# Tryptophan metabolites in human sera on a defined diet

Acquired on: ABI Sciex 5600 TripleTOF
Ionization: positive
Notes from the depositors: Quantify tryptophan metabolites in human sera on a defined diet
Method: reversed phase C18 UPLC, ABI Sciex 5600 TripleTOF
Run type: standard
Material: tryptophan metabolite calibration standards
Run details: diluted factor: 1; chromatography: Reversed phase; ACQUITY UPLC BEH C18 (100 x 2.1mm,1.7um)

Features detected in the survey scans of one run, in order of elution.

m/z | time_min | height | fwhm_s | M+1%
141.083 | 15.26 | 9.9e1 | 16 | -
251.120 | 15.26 | 9.5e1 | 23 | -
201.097 | 15.26 | 9.5e1 | 11 | -
185.174 | 15.26 | 9.1e1 | 34 | -
116.983 | 15.26 | 9.0e1 | 11 | -
263.192 | 15.26 | 8.1e1 | 11 | -
119.098 | 15.26 | 8.0e1 | 16 | -
148.101 | 15.26 | 7.9e1 | 14 | -
175.166 | 15.26 | 7.5e1 | 14 | -
93.077 | 15.26 | 7.4e1 | 23 | -
151.091 | 15.26 | 7.4e1 | 11 | -
309.206 | 15.26 | 6.8e1 | 14 | -
179.164 | 15.26 | 6.2e1 | 25 | -
87.943 | 15.26 | 6.2e1 | 48 | -
104.079 | 15.26 | 6.1e1 | 41 | -
111.055 | 15.26 | 5.9e1 | 18 | -
178.142 | 15.26 | 5.8e1 | 11 | -
113.070 | 15.26 | 5.7e1 | 44 | -
310.348 | 15.30 | 2.1e2 | 16 | -
102.100 | 15.30 | 1.1e2 | 30 | -
51.013 | 15.30 | 1.0e2 | 106 | -
102.136 | 15.30 | 1.0e2 | 11 | -
61.011 | 15.30 | 9.0e1 | 55 | -
139.053 | 15.30 | 6.3e1 | 23 | -
144.999 | 15.30 | 6.1e1 | 41 | -
179.090 | 15.30 | 5.7e1 | 21 | -
168.091 | 15.30 | 5.6e1 | 41 | -
141.103 | 15.30 | 5.1e1 | 28 | -
123.129 | 15.30 | 4.9e1 | 30 | -
125.118 | 15.33 | 8.2e1 | 37 | -
149.074 | 15.41 | 9.5e1 | 12 | -
128.031 | 15.41 | 5.1e1 | 28 | -
105.079 | 15.41 | 4.3e1 | 16 | -
211.124 | 15.45 | 1.1e2 | 30 | -
174.099 | 15.45 | 8.2e1 | 44 | -
207.123 | 15.45 | 5.9e1 | 14 | -
69.075 | 15.45 | 5.7e1 | 12 | -
141.107 | 15.49 | 6.3e1 | 25 | -
200.099 | 15.49 | 5.5e1 | 14 | -
251.211 | 15.53 | 1.7e2 | 16 | -
283.295 | 15.53 | 8.6e1 | 18 | -
365.183 | 15.53 | 8.5e1 | 14 | -
109.092 | 15.53 | 5.3e1 | 16 | -
241.245 | 15.53 | 3.4e1 | 18 | -
327.240 | 15.56 | 2.2e2 | 9 | -
197.103 | 15.56 | 1.5e2 | 30 | -
293.172 | 15.56 | 1.5e2 | 46 | -
393.259 | 15.56 | 1.5e2 | 41 | -
383.340 | 15.56 | 1.2e2 | 21 | -
271.150 | 15.56 | 1.1e2 | 34 | -
371.365 | 15.56 | 1.1e2 | 28 | -
255.262 | 15.56 | 1.0e2 | 30 | -
394.353 | 15.56 | 9.4e1 | 18 | -
193.105 | 15.56 | 9.3e1 | 34 | -
359.342 | 15.56 | 9.0e1 | 18 | -
235.231 | 15.56 | 8.8e1 | 14 | -
227.227 | 15.56 | 8.4e1 | 37 | -
253.245 | 15.56 | 7.2e1 | 28 | -
177.072 | 15.56 | 7.1e1 | 11 | -
125.102 | 15.56 | 7.1e1 | 32 | -
251.188 | 15.56 | 5.0e1 | 18 | -
68.036 | 15.60 | 4.2e1 | 21 | -
420.380 | 15.64 | 6.9e1 | 16 | -
86.068 | 15.64 | 3.8e1 | 21 | -
209.104 | 15.72 | 1.3e2 | 53 | -
240.121 | 15.72 | 1.1e2 | 14 | -
242.148 | 15.72 | 9.4e1 | 9 | -
171.100 | 15.72 | 8.8e1 | 16 | -
175.167 | 15.72 | 7.5e1 | 16 | -
170.115 | 15.72 | 7.4e1 | 9 | -
350.297 | 15.72 | 7.3e1 | 23 | -
107.095 | 15.72 | 4.4e1 | 25 | -
61.011 | 15.72 | 3.9e1 | 16 | -
166.104 | 15.72 | 3.6e1 | 23 | -
147.128 | 15.76 | 1.1e2 | 23 | -
179.124 | 15.76 | 9.0e1 | 18 | -
184.908 | 15.76 | 8.0e1 | 21 | -
80.948 | 15.76 | 5.2e1 | 28 | -
99.053 | 15.76 | 4.3e1 | 18 | -
74.102 | 15.76 | 3.3e1 | 14 | -
269.171 | 15.79 | 2.2e2 | 16 | -
199.119 | 15.79 | 1.9e2 | 14 | -
251.209 | 15.79 | 1.8e2 | 18 | -
113.142 | 15.79 | 1.8e2 | 11 | -
235.199 | 15.79 | 1.6e2 | 11 | -
323.184 | 15.79 | 1.6e2 | 18 | -
213.168 | 15.79 | 1.6e2 | 25 | -
123.092 | 15.79 | 1.5e2 | 30 | -
270.310 | 15.79 | 1.3e2 | 16 | -
327.244 | 15.79 | 1.3e2 | 11 | -
197.143 | 15.79 | 1.2e2 | 25 | -
271.295 | 15.79 | 1.2e2 | 44 | -
95.093 | 15.79 | 1.1e2 | 16 | -
199.195 | 15.79 | 9.8e1 | 18 | -
314.190 | 15.79 | 9.6e1 | 23 | -
265.172 | 15.79 | 9.6e1 | 12 | -
245.129 | 15.79 | 9.2e1 | 12 | -
326.419 | 15.79 | 7.4e1 | 28 | -
111.128 | 15.79 | 7.1e1 | 7 | -
110.019 | 15.79 | 7.1e1 | 46 | -
